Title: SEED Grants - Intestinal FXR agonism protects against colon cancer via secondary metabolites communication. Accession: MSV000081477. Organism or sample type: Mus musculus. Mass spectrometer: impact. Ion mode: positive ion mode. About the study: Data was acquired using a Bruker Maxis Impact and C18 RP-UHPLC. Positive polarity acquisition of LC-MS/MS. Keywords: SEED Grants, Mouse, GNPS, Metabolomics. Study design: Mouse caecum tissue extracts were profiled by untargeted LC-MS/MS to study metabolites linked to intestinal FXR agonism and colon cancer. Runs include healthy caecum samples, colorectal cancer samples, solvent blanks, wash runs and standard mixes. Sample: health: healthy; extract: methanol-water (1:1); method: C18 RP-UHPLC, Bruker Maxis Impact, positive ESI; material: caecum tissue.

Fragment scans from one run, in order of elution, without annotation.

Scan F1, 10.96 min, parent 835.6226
MZ <- c(115.076, 117.091, 157.122, 175.133, 186.125, 215.145, 233.174, 291.218, 313.200, 389.251, 438.285, 447.291, 448.301, 467.307, 496.332, 496.828, 505.335, 525.348, 545.367, 554.371, 554.875, 563.378, 583.395, 583.895, 612.410, 612.918, 621.416, 641.431, 641.937, 670.455, 679.461, 699.481, 699.981, 737.502, 795.544, 796.543)
int <- c(26, 91, 38, 100, 72, 30, 98, 34, 28, 58, 39, 65, 27, 40, 74, 28, 64, 60, 29, 35, 24, 72, 36, 39, 58, 40, 65, 30, 24, 60, 55, 39, 31, 62, 70, 28)

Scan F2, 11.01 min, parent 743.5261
MZ <- c(117.092, 157.107, 157.124, 175.135, 215.161, 233.175, 255.158, 351.223, 371.243, 380.244, 389.255, 409.259, 412.267, 432.277, 438.298, 438.792, 447.289, 450.953, 467.307, 467.802, 473.977, 496.326, 505.347, 506.339, 513.011, 525.347, 561.364, 562.374, 563.372, 621.415, 622.424, 624.779, 661.947, 679.463, 680.465, 737.503)
int <- c(52, 49, 41, 43, 39, 69, 67, 31, 35, 58, 74, 38, 31, 29, 34, 54, 50, 29, 55, 35, 34, 46, 31, 33, 35, 72, 29, 27, 42, 28, 57, 27, 30, 100, 40, 55)

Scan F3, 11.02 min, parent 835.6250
MZ <- c(115.076, 117.091, 157.123, 175.133, 176.137, 186.125, 233.175, 244.163, 255.154, 273.187, 291.215, 313.203, 371.244, 389.248, 409.267, 447.294, 467.307, 496.328, 496.827, 505.336, 525.350, 554.373, 563.378, 583.392, 612.416, 621.418, 641.430, 641.936, 670.960, 679.459, 699.481, 737.499, 738.507, 757.521, 758.024, 795.541)
int <- c(31, 70, 19, 100, 23, 31, 79, 18, 18, 21, 29, 18, 26, 26, 18, 51, 34, 23, 18, 48, 35, 38, 31, 24, 17, 34, 18, 18, 17, 46, 22, 30, 24, 25, 22, 50)

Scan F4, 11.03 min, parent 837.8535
MZ <- c(115.075, 117.092, 157.125, 175.133, 176.138, 186.125, 215.145, 233.174, 273.183, 291.217, 389.249, 409.266, 438.289, 447.292, 467.311, 496.329, 505.336, 525.354, 525.852, 532.022, 554.374, 554.876, 563.374, 583.390, 583.898, 612.410, 612.919, 621.418, 641.430, 641.932, 679.463, 699.476, 699.974, 737.501, 757.519, 795.545)
int <- c(46, 96, 42, 99, 37, 69, 43, 100, 31, 54, 55, 40, 34, 74, 49, 60, 59, 59, 41, 47, 37, 37, 65, 52, 49, 42, 49, 79, 34, 42, 75, 33, 31, 40, 32, 59)

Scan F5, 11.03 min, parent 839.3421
MZ <- c(115.076, 117.092, 157.123, 175.133, 186.123, 215.147, 233.173, 291.218, 313.201, 389.252, 409.267, 438.288, 447.296, 467.308, 493.326, 496.331, 505.336, 525.351, 554.371, 563.376, 583.396, 612.413, 612.915, 621.420, 641.439, 670.452, 679.461, 699.479, 699.973, 728.503, 737.504, 757.521, 758.022, 787.038, 795.549, 796.548)
int <- c(62, 100, 63, 91, 46, 48, 64, 41, 45, 51, 57, 50, 77, 46, 51, 62, 67, 51, 62, 48, 61, 52, 52, 66, 64, 68, 81, 64, 42, 63, 80, 45, 49, 40, 89, 52)

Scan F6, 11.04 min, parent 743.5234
MZ <- c(157.121, 175.128, 186.125, 233.174, 291.218, 331.203, 342.222, 351.222, 380.751, 389.252, 409.273, 432.275, 438.283, 447.294, 448.296, 467.312, 467.814, 496.333, 496.837, 505.330, 506.343, 525.362, 554.375, 554.870, 561.367, 563.379, 564.384, 610.084, 621.424, 622.419, 641.942, 679.463, 680.465, 699.985, 737.501, 738.506)
int <- c(54, 52, 43, 70, 28, 34, 25, 43, 54, 69, 23, 22, 73, 90, 22, 53, 22, 25, 42, 77, 23, 39, 27, 36, 28, 51, 31, 25, 74, 36, 25, 99, 40, 25, 100, 26)

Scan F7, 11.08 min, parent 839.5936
MZ <- c(117.091, 175.134, 215.145, 233.174, 291.218, 351.221, 389.249, 438.290, 447.291, 467.310, 473.981, 493.327, 496.329, 496.837, 505.335, 525.353, 554.376, 563.375, 583.389, 612.415, 612.912, 621.419, 622.422, 641.438, 641.938, 670.451, 670.956, 679.463, 680.465, 699.476, 728.496, 729.003, 737.502, 757.522, 786.544, 795.542)
int <- c(86, 81, 61, 100, 33, 30, 47, 49, 52, 49, 47, 38, 46, 30, 49, 49, 43, 58, 44, 64, 35, 53, 28, 54, 29, 50, 41, 61, 30, 34, 38, 30, 54, 32, 31, 40)

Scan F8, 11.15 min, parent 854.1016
MZ <- c(115.076, 117.092, 157.122, 175.134, 186.125, 233.176, 291.215, 389.248, 409.269, 438.286, 447.292, 467.315, 467.812, 473.971, 496.829, 505.330, 525.341, 554.368, 554.869, 563.372, 583.388, 583.906, 603.419, 612.406, 612.915, 621.421, 641.440, 641.946, 670.455, 679.456, 728.506, 737.502, 738.528, 757.522, 795.549, 796.546)
int <- c(36, 41, 34, 73, 52, 100, 42, 30, 24, 25, 44, 23, 22, 29, 22, 67, 29, 46, 35, 39, 32, 24, 23, 25, 31, 36, 24, 33, 44, 41, 47, 39, 22, 31, 43, 30)

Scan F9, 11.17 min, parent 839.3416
MZ <- c(115.076, 117.092, 175.133, 186.124, 233.175, 313.196, 389.250, 409.266, 438.290, 447.296, 467.311, 467.816, 496.327, 505.336, 512.675, 525.351, 554.373, 554.873, 563.375, 583.391, 583.894, 612.421, 621.419, 641.439, 641.928, 670.450, 670.958, 679.458, 699.981, 728.496, 729.002, 737.505, 738.509, 758.020, 795.543, 796.548)
int <- c(60, 91, 82, 79, 100, 26, 39, 36, 40, 76, 36, 26, 45, 46, 26, 35, 32, 35, 66, 28, 26, 47, 66, 52, 27, 38, 25, 55, 28, 28, 32, 67, 25, 31, 62, 28)

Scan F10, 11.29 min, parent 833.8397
MZ <- c(87.047, 115.082, 117.091, 157.124, 175.135, 176.136, 195.150, 215.167, 231.156, 233.174, 251.182, 291.216, 313.198, 389.250, 409.268, 429.282, 438.287, 447.292, 487.327, 505.335, 555.376, 563.370, 564.386, 583.398, 603.407, 612.424, 621.413, 641.433, 670.451, 670.956, 679.463, 680.473, 699.477, 737.506, 738.504, 795.544)
int <- c(26, 15, 58, 19, 84, 26, 25, 17, 15, 100, 18, 56, 19, 26, 13, 24, 19, 40, 29, 55, 19, 51, 15, 16, 22, 18, 35, 29, 27, 13, 48, 19, 15, 32, 21, 36)

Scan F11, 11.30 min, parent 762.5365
MZ <- c(115.075, 117.093, 157.100, 157.123, 175.134, 215.144, 233.175, 255.158, 380.247, 380.750, 409.269, 438.286, 447.293, 467.306, 467.808, 496.337, 505.343, 525.350, 525.844, 538.356, 552.052, 554.377, 555.894, 563.370, 563.403, 583.398, 583.888, 621.420, 641.427, 670.448, 679.460, 700.010, 736.447, 737.503, 738.516, 757.505)
int <- c(54, 43, 31, 36, 81, 34, 58, 25, 26, 33, 97, 39, 69, 38, 33, 54, 59, 55, 26, 23, 35, 38, 23, 36, 30, 32, 25, 50, 22, 32, 56, 22, 22, 100, 21, 26)

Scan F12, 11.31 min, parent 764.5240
MZ <- c(117.091, 175.135, 180.108, 215.141, 233.176, 313.202, 323.267, 331.214, 350.221, 371.224, 380.246, 381.272, 389.252, 409.265, 409.771, 438.287, 438.792, 447.293, 466.298, 468.319, 496.327, 496.830, 497.335, 506.343, 525.863, 545.370, 554.864, 561.365, 563.381, 564.384, 583.396, 641.433, 670.458, 679.476, 737.512, 764.521)
int <- c(7, 10, 6, 7, 20, 12, 7, 15, 12, 11, 9, 6, 19, 14, 8, 13, 11, 9, 6, 9, 15, 10, 16, 7, 8, 11, 9, 9, 10, 11, 7, 6, 8, 15, 18, 100)
